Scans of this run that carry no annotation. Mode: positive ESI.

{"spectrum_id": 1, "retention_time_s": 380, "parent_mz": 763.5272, "ions": {"184.073": 17,"315.185": 13,"355.266": 19,"367.246": 15,"391.243": 369,"392.245": 96,"393.185": 20,"393.260": 1000,"394.261": 255,"395.265": 53,"397.262": 19,"478.296": 14,"620.288": 16,"761.434": 14}}

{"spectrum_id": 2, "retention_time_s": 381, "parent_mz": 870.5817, "ions": {"104.112": 123,"184.074": 100,"306.282": 172,"337.272": 1000,"338.272": 148,"357.277": 108,"393.262": 308,"394.256": 108,"441.320": 120,"460.277": 180,"478.290": 962,"479.293": 240,"497.304": 101,"499.346": 117}}

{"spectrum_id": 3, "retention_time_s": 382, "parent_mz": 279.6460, "ions": {"86.102": 92,"104.111": 333,"112.996": 185,"125.004": 140,"149.014": 192,"167.025": 76,"184.074": 1000,"190.964": 204,"198.968": 148,"216.979": 354,"228.978": 181,"240.099": 73,"246.987": 93,"258.040": 88}}

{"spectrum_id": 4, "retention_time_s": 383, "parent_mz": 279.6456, "ions": {"86.101": 113,"104.111": 389,"112.994": 114,"125.003": 205,"131.004": 159,"149.014": 184,"163.017": 68,"167.024": 117,"180.958": 84,"184.075": 1000,"190.963": 155,"198.969": 113,"216.979": 392,"228.978": 175}}

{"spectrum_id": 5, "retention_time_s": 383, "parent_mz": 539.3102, "ions": {"86.102": 31,"104.111": 521,"105.114": 30,"146.985": 47,"184.074": 20,"240.101": 27,"337.271": 70,"473.194": 34,"483.246": 1000,"484.250": 86,"502.261": 20,"502.325": 74,"503.334": 23,"539.312": 82}}

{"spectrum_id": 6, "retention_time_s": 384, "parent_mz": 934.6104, "ions": {"104.110": 151,"105.114": 13,"184.074": 14,"192.062": 13,"483.242": 127,"484.243": 24,"520.333": 60,"542.318": 1000,"543.321": 280,"544.322": 54,"560.373": 14}}

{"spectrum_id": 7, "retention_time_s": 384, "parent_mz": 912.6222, "ions": {"104.111": 213,"184.074": 135,"185.078": 18,"437.190": 14,"483.248": 82,"483.316": 20,"484.253": 21,"502.317": 26,"503.322": 15,"520.338": 1000,"521.340": 289,"522.345": 65,"542.320": 308,"543.325": 95}}

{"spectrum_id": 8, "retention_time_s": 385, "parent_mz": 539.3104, "ions": {"86.102": 35,"104.111": 440,"105.115": 21,"146.985": 45,"337.269": 63,"467.266": 17,"473.199": 14,"483.161": 18,"483.246": 1000,"484.249": 51,"502.328": 43,"537.302": 27,"537.352": 17,"539.318": 38}}

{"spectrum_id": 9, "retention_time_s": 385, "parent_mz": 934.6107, "ions": {"104.112": 274,"172.043": 27,"364.184": 32,"462.266": 32,"483.244": 216,"484.244": 32,"487.296": 28,"497.356": 31,"520.260": 41,"520.343": 58,"542.320": 1000,"543.323": 206,"544.334": 75,"564.317": 29}}

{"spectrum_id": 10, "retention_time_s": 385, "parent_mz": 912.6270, "ions": {"104.110": 107,"184.074": 88,"192.064": 38,"223.092": 35,"413.001": 38,"483.242": 63,"502.324": 58,"520.338": 1000,"521.344": 244,"522.289": 35,"522.338": 88,"542.319": 262,"543.325": 102,"547.213": 34}}

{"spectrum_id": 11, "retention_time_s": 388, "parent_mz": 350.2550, "ions": {"95.088": 959,"97.105": 406,"107.088": 715,"109.105": 693,"111.122": 479,"135.119": 595,"149.136": 941,"151.111": 469,"163.152": 618,"175.150": 850,"245.228": 959,"263.236": 1000,"264.240": 421,"281.245": 476}}

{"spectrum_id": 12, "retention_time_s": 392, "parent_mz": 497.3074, "ions": {"125.003": 74,"130.072": 49,"184.074": 1000,"185.079": 68,"188.140": 72,"201.037": 51,"207.052": 48,"222.129": 202,"223.125": 66,"336.228": 48,"437.202": 55,"495.255": 56,"495.297": 94,"497.307": 493}}

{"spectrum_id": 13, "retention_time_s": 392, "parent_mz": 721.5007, "ions": {"137.135": 43,"167.099": 44,"199.149": 36,"271.133": 36,"313.277": 49,"351.248": 35,"353.229": 245,"353.264": 99,"355.223": 39,"357.171": 50,"377.207": 40,"391.244": 1000,"392.247": 223,"393.255": 72}}

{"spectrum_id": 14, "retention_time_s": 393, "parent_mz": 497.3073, "ions": {"86.102": 114,"104.111": 203,"107.091": 106,"126.026": 88,"130.068": 123,"133.105": 101,"184.073": 1000,"185.078": 239,"188.144": 187,"213.163": 113,"222.129": 186,"223.132": 116,"495.308": 113,"497.314": 414}}

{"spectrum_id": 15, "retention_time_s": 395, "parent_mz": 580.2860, "ions": {"86.103": 190,"104.111": 1000,"174.053": 99,"184.075": 236,"192.064": 255,"216.979": 280,"254.990": 116,"273.003": 105,"314.068": 100,"437.193": 163,"449.196": 121,"478.258": 335,"534.289": 115,"578.385": 151}}

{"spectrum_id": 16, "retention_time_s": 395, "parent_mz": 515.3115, "ions": {"86.101": 53,"104.111": 647,"146.984": 110,"184.075": 34,"240.099": 39,"313.272": 69,"314.271": 23,"459.245": 1000,"460.249": 70,"467.204": 18,"478.325": 53,"479.330": 33,"513.312": 59,"515.314": 32}}

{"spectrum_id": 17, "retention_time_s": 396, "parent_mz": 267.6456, "ions": {"86.101": 219,"98.989": 122,"104.112": 417,"112.995": 171,"136.933": 113,"149.014": 204,"154.940": 103,"167.021": 103,"172.957": 114,"184.074": 1000,"190.964": 248,"198.967": 87,"216.977": 423,"228.978": 139}}

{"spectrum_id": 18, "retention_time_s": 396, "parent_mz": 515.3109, "ions": {"104.055": 17,"104.111": 504,"137.132": 15,"146.984": 40,"151.118": 18,"184.074": 21,"313.269": 69,"459.245": 1000,"460.250": 62,"478.325": 69,"479.334": 17,"496.347": 16,"513.316": 65,"513.358": 53}}

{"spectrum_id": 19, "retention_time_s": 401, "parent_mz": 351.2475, "ions": {"95.089": 66,"105.078": 53,"110.107": 58,"121.109": 50,"148.122": 70,"165.055": 53,"177.062": 63,"198.126": 50,"211.026": 63,"212.063": 54,"235.128": 51,"296.137": 54,"349.232": 84,"351.249": 1000}}

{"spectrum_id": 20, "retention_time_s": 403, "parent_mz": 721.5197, "ions": {"184.075": 43,"349.234": 128,"351.249": 845,"352.254": 147,"353.205": 43,"353.265": 91,"357.241": 40,"391.245": 177,"392.252": 48,"393.215": 47,"393.259": 1000,"394.263": 200,"395.264": 49,"397.174": 37}}

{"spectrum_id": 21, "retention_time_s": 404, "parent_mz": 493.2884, "ions": {"86.102": 68,"95.091": 50,"98.991": 212,"104.110": 192,"137.135": 56,"155.013": 295,"184.074": 1000,"189.096": 53,"195.007": 41,"246.163": 72,"325.101": 42,"411.246": 72,"478.308": 41,"491.316": 42}}

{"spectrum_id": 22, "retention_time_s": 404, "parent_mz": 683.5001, "ions": {"104.109": 42,"191.127": 27,"260.041": 22,"351.248": 278,"352.252": 84,"353.122": 23,"353.266": 222,"354.267": 73,"475.215": 34,"486.260": 22,"544.329": 29,"681.430": 23,"681.483": 24,"683.506": 1000}}

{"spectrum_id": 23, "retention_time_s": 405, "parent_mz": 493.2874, "ions": {"95.086": 70,"98.990": 212,"104.111": 272,"125.005": 113,"155.012": 585,"159.118": 72,"165.092": 88,"184.074": 1000,"190.963": 64,"307.155": 63,"313.278": 65,"411.254": 219,"413.223": 69,"491.317": 56}}

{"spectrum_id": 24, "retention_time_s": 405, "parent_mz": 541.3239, "ions": {"86.102": 19,"104.111": 461,"105.115": 49,"146.983": 80,"184.074": 21,"240.097": 43,"339.287": 55,"475.218": 22,"483.244": 32,"485.192": 18,"485.261": 1000,"486.270": 66,"504.335": 49,"539.321": 55}}

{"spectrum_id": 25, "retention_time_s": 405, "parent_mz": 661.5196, "ions": {"95.088": 91,"104.112": 50,"109.107": 84,"133.104": 57,"135.121": 97,"147.120": 50,"179.146": 47,"184.075": 56,"243.208": 142,"261.219": 239,"279.232": 1000,"280.236": 117,"297.240": 168,"353.268": 50}}

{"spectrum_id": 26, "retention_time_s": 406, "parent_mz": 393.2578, "ions": {"91.056": 58,"111.986": 61,"123.047": 144,"147.116": 88,"150.112": 56,"163.080": 77,"165.107": 59,"184.079": 82,"198.955": 71,"203.140": 61,"233.099": 56,"260.061": 58,"266.060": 72,"393.257": 1000}}

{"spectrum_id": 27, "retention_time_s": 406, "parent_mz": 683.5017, "ions": {"94.072": 17,"184.069": 25,"279.229": 32,"323.189": 18,"351.248": 118,"352.253": 30,"353.261": 119,"354.265": 35,"393.258": 17,"485.259": 23,"680.462": 19,"681.384": 19,"681.463": 17,"683.504": 1000}}

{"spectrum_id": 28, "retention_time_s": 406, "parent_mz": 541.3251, "ions": {"104.111": 611,"146.987": 149,"339.292": 57,"349.313": 30,"379.222": 35,"410.338": 31,"472.260": 34,"483.257": 47,"485.261": 1000,"486.267": 108,"502.315": 37,"504.346": 60,"522.343": 31,"539.317": 603}}

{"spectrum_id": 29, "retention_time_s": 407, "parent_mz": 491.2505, "ions": {"98.988": 74,"119.089": 77,"124.042": 89,"155.013": 317,"223.073": 112,"240.069": 224,"253.079": 144,"267.038": 97,"269.054": 117,"285.046": 97,"286.064": 80,"287.066": 556,"473.237": 128,"491.252": 1000}}

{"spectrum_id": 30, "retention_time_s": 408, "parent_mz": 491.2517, "ions": {"98.988": 288,"104.114": 101,"124.039": 114,"155.012": 321,"223.067": 74,"240.074": 156,"253.080": 179,"257.059": 69,"269.063": 92,"286.055": 76,"287.068": 484,"288.065": 86,"473.238": 171,"491.254": 1000}}

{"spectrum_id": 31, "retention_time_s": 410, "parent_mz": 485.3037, "ions": {"123.086": 71,"147.122": 130,"152.106": 77,"155.011": 79,"206.129": 74,"253.152": 74,"313.277": 167,"353.194": 92,"427.280": 192,"428.286": 81,"437.259": 96,"482.319": 104,"483.347": 393,"485.308": 1000}}

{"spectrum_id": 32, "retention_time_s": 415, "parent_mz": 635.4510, "ions": {"104.111": 18,"165.092": 28,"184.077": 21,"311.136": 21,"335.177": 20,"337.204": 808,"338.206": 130,"338.278": 17,"339.187": 28,"355.214": 1000,"356.215": 163,"357.202": 39,"378.225": 26,"396.224": 19}}

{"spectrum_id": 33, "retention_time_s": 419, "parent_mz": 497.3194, "ions": {"104.112": 21,"125.003": 26,"135.117": 20,"151.072": 16,"184.076": 152,"205.090": 24,"281.141": 28,"313.263": 26,"413.194": 22,"435.303": 18,"479.305": 20,"495.304": 43,"495.346": 38,"497.322": 1000}}

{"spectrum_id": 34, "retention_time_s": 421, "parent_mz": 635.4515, "ions": {"114.060": 38,"243.093": 69,"261.100": 109,"292.297": 38,"319.193": 67,"337.204": 314,"338.204": 105,"339.201": 51,"355.215": 1000,"356.214": 152,"357.230": 39,"373.225": 115,"409.224": 38,"633.403": 50}}

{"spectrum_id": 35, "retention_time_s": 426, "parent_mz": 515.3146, "ions": {"109.037": 28,"147.121": 28,"175.156": 43,"176.994": 63,"195.006": 36,"198.976": 47,"251.030": 87,"258.033": 24,"340.285": 39,"400.335": 27,"415.206": 27,"491.303": 30,"513.322": 34,"515.316": 1000}}

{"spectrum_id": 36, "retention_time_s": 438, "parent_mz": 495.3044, "ions": {"98.988": 330,"125.004": 35,"150.138": 50,"155.013": 1000,"171.125": 37,"173.022": 119,"177.092": 48,"184.076": 148,"229.048": 66,"353.197": 47,"361.129": 45,"493.302": 42,"493.344": 46,"495.302": 638}}

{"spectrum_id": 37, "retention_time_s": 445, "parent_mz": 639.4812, "ions": {"293.216": 25,"321.207": 60,"331.226": 19,"339.219": 500,"340.221": 121,"341.221": 23,"355.244": 33,"357.229": 1000,"358.232": 133,"359.230": 19,"362.238": 24,"375.240": 545,"376.245": 93,"639.479": 131}}

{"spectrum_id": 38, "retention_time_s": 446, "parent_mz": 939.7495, "ions": {"339.221": 20,"341.204": 14,"345.236": 12,"357.229": 86,"358.231": 18,"375.242": 43,"639.483": 1000,"640.488": 401,"641.492": 103,"642.493": 14,"643.478": 15}}

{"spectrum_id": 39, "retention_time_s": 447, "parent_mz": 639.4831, "ions": {"321.210": 78,"322.205": 38,"331.222": 58,"339.217": 605,"340.216": 116,"341.225": 37,"355.206": 56,"357.227": 1000,"358.233": 196,"361.223": 43,"375.240": 555,"376.247": 108,"637.407": 38,"639.485": 215}}

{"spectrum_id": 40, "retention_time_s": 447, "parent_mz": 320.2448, "ions": {"81.077": 754,"93.074": 602,"95.089": 588,"109.105": 871,"111.084": 504,"111.120": 528,"135.117": 440,"139.115": 917,"149.134": 1000,"153.128": 746,"163.150": 472,"181.154": 491,"195.170": 509,"247.244": 861}}

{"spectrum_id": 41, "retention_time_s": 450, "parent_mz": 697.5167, "ions": {"123.120": 33,"138.057": 38,"147.108": 50,"177.118": 31,"223.102": 31,"279.227": 45,"323.257": 31,"346.262": 59,"373.235": 40,"385.194": 39,"695.283": 37,"695.434": 42,"695.523": 45,"697.520": 1000}}

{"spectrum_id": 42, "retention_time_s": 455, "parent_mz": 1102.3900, "ions": {"323.137": 55,"347.084": 54,"395.259": 56,"481.360": 140,"643.945": 60,"644.009": 1000,"644.078": 62,"645.019": 180,"986.684": 59,"1002.607": 56}}

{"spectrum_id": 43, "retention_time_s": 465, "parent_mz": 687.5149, "ions": {"333.238": 1000,"334.242": 230,"335.246": 36,"377.265": 277,"378.266": 60}}

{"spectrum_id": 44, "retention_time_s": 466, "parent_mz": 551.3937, "ions": {"149.013": 180,"197.119": 224,"206.124": 186,"243.142": 483,"245.224": 164,"263.235": 230,"337.205": 547,"338.206": 136,"374.254": 1000,"374.756": 683,"375.258": 185,"377.265": 144,"393.229": 196,"549.331": 148}}

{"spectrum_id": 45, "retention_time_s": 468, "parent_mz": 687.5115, "ions": {"199.093": 14,"231.041": 11,"250.172": 13,"275.212": 13,"277.219": 17,"331.216": 18,"333.239": 1000,"334.240": 195,"335.256": 25,"336.287": 13,"377.263": 189,"378.271": 22,"431.264": 12,"685.417": 21}}

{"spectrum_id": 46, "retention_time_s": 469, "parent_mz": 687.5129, "ions": {"89.059": 52,"103.082": 51,"177.116": 86,"191.127": 82,"193.083": 60,"203.132": 100,"333.237": 1000,"334.239": 209,"347.224": 52,"377.260": 271,"378.257": 85,"379.144": 46,"401.229": 50,"685.445": 59}}

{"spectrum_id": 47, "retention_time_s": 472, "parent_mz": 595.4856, "ions": {"99.055": 47,"131.072": 46,"152.071": 47,"209.130": 70,"231.211": 55,"237.107": 66,"304.277": 47,"309.237": 1000,"310.242": 193,"311.152": 50,"311.211": 86,"337.254": 74,"429.294": 48,"462.256": 113}}

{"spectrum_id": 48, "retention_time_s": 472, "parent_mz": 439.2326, "ions": {"137.100": 50,"145.104": 42,"147.119": 29,"167.017": 33,"179.018": 39,"223.094": 37,"319.193": 343,"320.202": 85,"337.141": 51,"337.203": 1000,"338.205": 364,"355.213": 92,"364.209": 26,"437.235": 24}}

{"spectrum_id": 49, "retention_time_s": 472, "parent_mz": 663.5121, "ions": {"133.088": 22,"249.148": 12,"307.224": 20,"308.224": 12,"309.134": 35,"309.239": 155,"310.242": 30,"351.239": 16,"367.239": 25,"377.263": 1000,"378.265": 246,"379.267": 40,"661.423": 12,"661.450": 17}}

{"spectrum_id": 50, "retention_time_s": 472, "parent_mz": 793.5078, "ions": {"89.064": 180,"133.086": 203,"147.103": 118,"319.190": 136,"333.229": 118,"337.202": 1000,"338.202": 244,"355.211": 139,"393.232": 862,"394.230": 383,"437.193": 109,"439.233": 456,"440.239": 197,"467.260": 116}}

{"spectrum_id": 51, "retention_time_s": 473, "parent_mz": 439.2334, "ions": {"107.090": 40,"123.045": 86,"149.016": 60,"165.094": 61,"177.089": 47,"205.125": 59,"259.113": 38,"267.122": 57,"319.196": 186,"320.195": 44,"330.125": 39,"337.203": 1000,"338.209": 333,"355.219": 81}}

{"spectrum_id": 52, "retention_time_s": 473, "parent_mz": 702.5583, "ions": {"89.064": 30,"191.129": 47,"279.240": 19,"309.240": 24,"345.241": 26,"346.267": 31,"348.285": 1000,"349.243": 25,"349.289": 247,"350.290": 23,"377.262": 360,"378.270": 95,"379.215": 20,"483.341": 18}}

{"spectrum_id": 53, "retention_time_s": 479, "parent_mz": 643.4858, "ions": {"111.085": 11,"119.087": 12,"165.093": 16,"201.162": 17,"277.212": 12,"288.156": 12,"289.094": 11,"331.222": 1000,"332.227": 189,"333.230": 80,"335.250": 161,"369.177": 12,"397.238": 14,"561.207": 11}}

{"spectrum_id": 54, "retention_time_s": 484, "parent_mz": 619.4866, "ions": {"148.010": 18,"307.157": 12,"307.223": 1000,"308.226": 171,"309.205": 13,"311.228": 11,"331.222": 36,"332.224": 39,"333.223": 16,"333.278": 15,"335.254": 289,"336.260": 40,"475.994": 12,"539.999": 36}}

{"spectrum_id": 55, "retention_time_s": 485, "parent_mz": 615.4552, "ions": {"133.105": 25,"220.089": 24,"305.151": 33,"305.236": 24,"307.185": 25,"307.223": 407,"308.223": 31,"331.221": 1000,"332.225": 119,"333.236": 24,"335.255": 67,"462.273": 27,"464.270": 38,"505.343": 23}}

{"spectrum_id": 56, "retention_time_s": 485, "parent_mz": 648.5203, "ions": {"99.080": 21,"118.082": 22,"141.021": 22,"165.093": 143,"177.039": 19,"177.112": 23,"218.092": 18,"291.191": 18,"331.219": 60,"332.228": 78,"333.231": 39,"335.253": 1000,"336.253": 197,"337.256": 49}}

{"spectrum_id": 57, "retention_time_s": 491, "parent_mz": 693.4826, "ions": {"89.064": 410,"103.079": 358,"133.088": 1000,"147.104": 596,"177.112": 317,"187.119": 175,"191.130": 457,"205.144": 246,"213.109": 182,"235.154": 179,"333.241": 203,"335.254": 233,"691.470": 375,"693.488": 845}}

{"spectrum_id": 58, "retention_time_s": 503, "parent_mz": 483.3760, "ions": {"123.120": 36,"126.016": 40,"131.001": 49,"165.127": 36,"203.064": 41,"215.168": 49,"237.109": 36,"267.110": 47,"319.262": 35,"453.374": 94,"454.364": 50,"481.276": 39,"481.325": 184,"483.382": 1000}}

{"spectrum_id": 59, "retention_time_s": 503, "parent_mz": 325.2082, "ions": {"93.076": 73,"105.076": 166,"117.067": 73,"135.121": 76,"147.087": 94,"175.147": 78,"186.221": 1000,"204.078": 88}}

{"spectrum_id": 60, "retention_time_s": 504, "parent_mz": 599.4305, "ions": {"137.056": 31,"173.135": 34,"199.149": 53,"200.107": 31,"221.080": 36,"319.191": 190,"320.201": 33,"321.086": 49,"325.211": 39,"337.203": 1000,"338.204": 206,"355.212": 211,"356.214": 47,"360.217": 32}}

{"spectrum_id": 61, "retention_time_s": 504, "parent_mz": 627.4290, "ions": {"96.094": 35,"123.120": 34,"145.121": 36,"151.151": 33,"171.139": 48,"220.933": 34,"235.058": 39,"245.095": 39,"325.210": 1000,"326.215": 221,"327.215": 51,"337.203": 107,"349.214": 38,"627.433": 71}}

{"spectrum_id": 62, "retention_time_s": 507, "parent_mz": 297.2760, "ions": {"79.060": 200,"91.060": 716,"93.074": 1000,"94.080": 138,"95.089": 814,"97.070": 213,"97.106": 216,"107.089": 630,"109.104": 381,"111.085": 328,"121.103": 413,"135.119": 408,"149.136": 241,"163.156": 151}}

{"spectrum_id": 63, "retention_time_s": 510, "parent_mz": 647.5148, "ions": {"98.991": 20,"331.218": 81,"332.229": 40,"333.188": 22,"333.240": 441,"334.241": 84,"335.164": 20,"335.259": 153,"336.265": 25,"337.125": 23,"337.210": 31,"337.270": 1000,"338.277": 30,"527.244": 24}}

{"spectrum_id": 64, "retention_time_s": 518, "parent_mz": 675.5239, "ions": {"87.049": 19,"159.091": 16,"203.169": 15,"333.245": 31,"335.253": 1000,"336.257": 247,"337.270": 53,"363.247": 386,"364.206": 15,"364.249": 38,"364.295": 16,"365.241": 21,"409.282": 16,"477.271": 15}}

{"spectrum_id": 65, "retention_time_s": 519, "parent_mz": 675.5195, "ions": {"133.089": 130,"173.152": 56,"177.119": 84,"191.129": 75,"199.100": 65,"237.112": 98,"333.236": 55,"335.254": 1000,"336.253": 180,"337.259": 116,"363.250": 646,"401.240": 55,"519.313": 60,"635.398": 60}}

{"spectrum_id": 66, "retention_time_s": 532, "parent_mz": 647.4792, "ions": {"89.062": 41,"133.086": 63,"177.106": 43,"213.107": 56,"267.838": 45,"333.238": 218,"337.233": 1000,"338.239": 154,"339.216": 53,"367.238": 82,"373.223": 43,"629.442": 46,"645.468": 97,"647.482": 262}}

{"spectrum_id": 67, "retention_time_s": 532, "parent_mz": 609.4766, "ions": {"133.089": 44,"213.078": 35,"270.976": 47,"295.110": 59,"307.150": 42,"321.131": 35,"325.215": 108,"326.208": 31,"327.225": 1000,"328.226": 232,"333.268": 38,"379.262": 31,"593.358": 34,"607.342": 31}}

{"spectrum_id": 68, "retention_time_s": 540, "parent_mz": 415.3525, "ions": {"93.072": 57,"95.088": 108,"123.082": 112,"136.084": 50,"149.130": 49,"150.072": 47,"151.077": 1000,"152.082": 151,"163.115": 56,"179.098": 67,"191.111": 325,"205.122": 147,"223.906": 51,"254.244": 49}}

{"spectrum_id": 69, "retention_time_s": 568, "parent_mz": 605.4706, "ions": {"137.135": 30,"236.209": 33,"279.156": 42,"307.190": 31,"307.225": 295,"308.227": 90,"309.124": 57,"321.241": 150,"322.238": 64,"365.161": 33,"445.274": 31,"515.438": 31,"539.390": 28,"605.471": 1000}}

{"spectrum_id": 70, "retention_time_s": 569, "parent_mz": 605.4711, "ions": {"137.128": 57,"153.017": 56,"153.130": 70,"240.915": 96,"307.224": 492,"308.228": 121,"321.238": 236,"326.156": 65,"330.901": 52,"362.855": 64,"383.820": 85,"507.317": 56,"560.750": 79,"605.474": 1000}}

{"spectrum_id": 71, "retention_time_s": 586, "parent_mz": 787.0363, "ions": {"89.064": 125,"117.093": 110,"133.089": 395,"147.102": 112,"159.138": 136,"175.133": 151,"177.117": 161,"186.126": 191,"191.131": 214,"193.135": 137,"213.110": 117,"215.150": 146,"244.164": 137,"787.045": 1000}}

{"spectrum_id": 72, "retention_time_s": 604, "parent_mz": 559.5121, "ions": {"158.962": 65,"175.035": 70,"216.918": 128,"237.122": 38,"240.913": 186,"280.907": 45,"282.907": 38,"309.097": 38,"332.893": 42,"338.884": 39,"352.887": 42,"416.870": 47,"557.433": 45,"559.507": 1000}}

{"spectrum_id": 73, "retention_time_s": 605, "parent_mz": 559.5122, "ions": {"134.998": 45,"175.134": 46,"176.069": 92,"216.922": 178,"226.951": 145,"240.914": 138,"308.900": 76,"312.857": 55,"462.223": 45,"505.323": 48,"559.515": 1000}}

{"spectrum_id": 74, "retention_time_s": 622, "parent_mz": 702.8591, "ions": {"158.966": 164,"175.124": 47,"177.109": 43,"193.080": 59,"200.961": 42,"209.082": 48,"226.952": 1000,"294.931": 62,"313.188": 62,"362.925": 197,"367.172": 46,"389.251": 69,"430.912": 68,"503.359": 48}}

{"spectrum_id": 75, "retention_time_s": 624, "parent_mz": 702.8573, "ions": {"99.087": 60,"158.964": 121,"213.111": 61,"226.950": 1000,"228.955": 74,"253.103": 65,"294.936": 83,"362.923": 188,"380.236": 95,"430.913": 71,"496.306": 65,"505.328": 62,"621.417": 70,"700.569": 62}}

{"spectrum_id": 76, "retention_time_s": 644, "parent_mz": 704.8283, "ions": {"157.123": 121,"186.132": 114,"226.953": 1000,"253.105": 101,"294.942": 356,"362.925": 722,"365.216": 114,"430.909": 882,"431.918": 93,"432.916": 103,"447.295": 157,"498.902": 196,"506.333": 110,"563.374": 122}}

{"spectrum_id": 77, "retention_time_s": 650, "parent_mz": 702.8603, "ions": {"134.092": 42,"157.126": 53,"158.965": 237,"162.055": 39,"226.951": 1000,"228.946": 42,"295.015": 45,"298.966": 76,"362.926": 133,"389.257": 59,"430.906": 51,"447.298": 66,"621.420": 70,"679.475": 78}}

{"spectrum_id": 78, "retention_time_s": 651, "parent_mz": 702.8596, "ions": {"101.063": 42,"117.094": 55,"158.966": 123,"213.119": 38,"226.953": 1000,"227.959": 51,"233.185": 38,"294.939": 46,"298.030": 37,"362.924": 123,"430.915": 76,"447.285": 38,"505.333": 42,"671.369": 43}}

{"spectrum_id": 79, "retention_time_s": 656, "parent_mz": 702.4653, "ions": {"157.105": 85,"158.967": 124,"166.130": 80,"175.134": 138,"226.952": 1000,"233.177": 203,"273.188": 140,"294.937": 376,"362.926": 755,"430.911": 964,"438.293": 81,"447.293": 92,"498.908": 137,"699.520": 85}}

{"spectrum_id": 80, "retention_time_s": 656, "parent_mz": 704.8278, "ions": {"117.093": 141,"175.136": 65,"200.954": 74,"226.952": 1000,"294.935": 206,"362.927": 800,"363.931": 82,"430.912": 456,"433.993": 91,"447.293": 77,"498.900": 92,"634.877": 68,"701.541": 74,"702.560": 76}}

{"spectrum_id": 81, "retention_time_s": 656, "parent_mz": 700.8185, "ions": {"117.094": 128,"151.085": 63,"175.133": 80,"191.133": 74,"226.953": 1000,"233.168": 59,"249.169": 60,"294.938": 181,"362.926": 754,"377.204": 60,"390.229": 68,"430.914": 448,"495.835": 59,"498.898": 260}}

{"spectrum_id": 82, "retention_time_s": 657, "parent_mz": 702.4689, "ions": {"158.971": 78,"179.111": 73,"215.146": 94,"226.952": 1000,"233.174": 71,"294.940": 252,"362.927": 471,"374.229": 66,"430.914": 674,"498.897": 138,"566.889": 95,"621.442": 62,"665.459": 67,"679.443": 73}}

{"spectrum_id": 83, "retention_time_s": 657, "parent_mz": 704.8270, "ions": {"117.092": 98,"157.099": 73,"158.964": 82,"215.151": 95,"226.954": 858,"255.156": 72,"294.939": 117,"362.926": 1000,"430.914": 753,"447.293": 77,"467.311": 92,"498.905": 171,"566.899": 104,"679.456": 145}}

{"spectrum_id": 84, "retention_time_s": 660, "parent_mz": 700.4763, "ions": {"177.109": 82,"223.101": 77,"226.952": 1000,"294.931": 117,"337.695": 76,"360.006": 84,"361.257": 81,"362.923": 749,"430.913": 275,"447.290": 118,"451.026": 78,"497.081": 92,"679.466": 74,"697.605": 79}}

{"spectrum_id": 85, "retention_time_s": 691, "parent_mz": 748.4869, "ions": {"123.043": 105,"159.037": 64,"226.952": 197,"237.111": 78,"270.975": 182,"271.970": 64,"361.217": 64,"362.923": 93,"474.932": 114,"524.156": 66,"709.243": 69,"709.376": 1000,"710.379": 346,"711.379": 329}}

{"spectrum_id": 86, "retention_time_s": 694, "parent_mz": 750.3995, "ions": {"176.069": 74,"179.098": 67,"226.951": 362,"270.977": 173,"279.156": 74,"343.023": 71,"413.034": 69,"413.247": 59,"415.139": 59,"617.495": 74,"709.377": 1000,"710.387": 178,"711.373": 417,"712.368": 174}}

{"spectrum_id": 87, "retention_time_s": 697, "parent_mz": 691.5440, "ions": {"90.979": 51,"123.040": 84,"158.966": 76,"161.024": 52,"177.110": 58,"191.127": 62,"226.950": 251,"279.148": 53,"284.994": 71,"351.178": 60,"353.252": 55,"362.913": 56,"363.153": 53,"691.538": 1000}}

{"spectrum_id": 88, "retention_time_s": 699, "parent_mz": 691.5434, "ions": {"115.037": 38,"158.969": 30,"193.083": 41,"215.027": 33,"226.946": 121,"321.126": 30,"353.016": 43,"353.259": 85,"354.985": 33,"361.260": 37,"388.240": 31,"559.492": 32,"689.486": 32,"691.537": 1000}}

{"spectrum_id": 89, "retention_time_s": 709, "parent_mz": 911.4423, "ions": {"138.064": 36,"158.964": 123,"177.092": 31,"198.153": 34,"226.948": 1000,"227.952": 44,"294.936": 155,"295.146": 34,"323.144": 66,"362.925": 43,"454.263": 33,"480.025": 37,"639.482": 42,"640.487": 34}}

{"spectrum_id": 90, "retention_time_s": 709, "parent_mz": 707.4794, "ions": {"123.041": 47,"175.029": 48,"195.098": 40,"226.949": 124,"295.148": 43,"338.270": 42,"381.187": 60,"383.199": 38,"435.263": 42,"639.429": 93,"639.488": 1000,"640.490": 422,"641.490": 82,"707.485": 37}}

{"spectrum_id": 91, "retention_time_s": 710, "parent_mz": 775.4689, "ions": {"135.005": 61,"158.963": 98,"159.134": 48,"179.074": 49,"213.104": 60,"226.952": 134,"296.992": 70,"298.025": 93,"298.965": 51,"362.916": 46,"639.489": 1000,"640.488": 543,"641.486": 98,"641.526": 47}}

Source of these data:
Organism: Mus musculus
MS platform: maXis 4G
This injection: material: feces; extract: methanol-water (7:3); time: time point 3; treatment: taurocholic acid gavage
Study: Bile acids gavage experiment
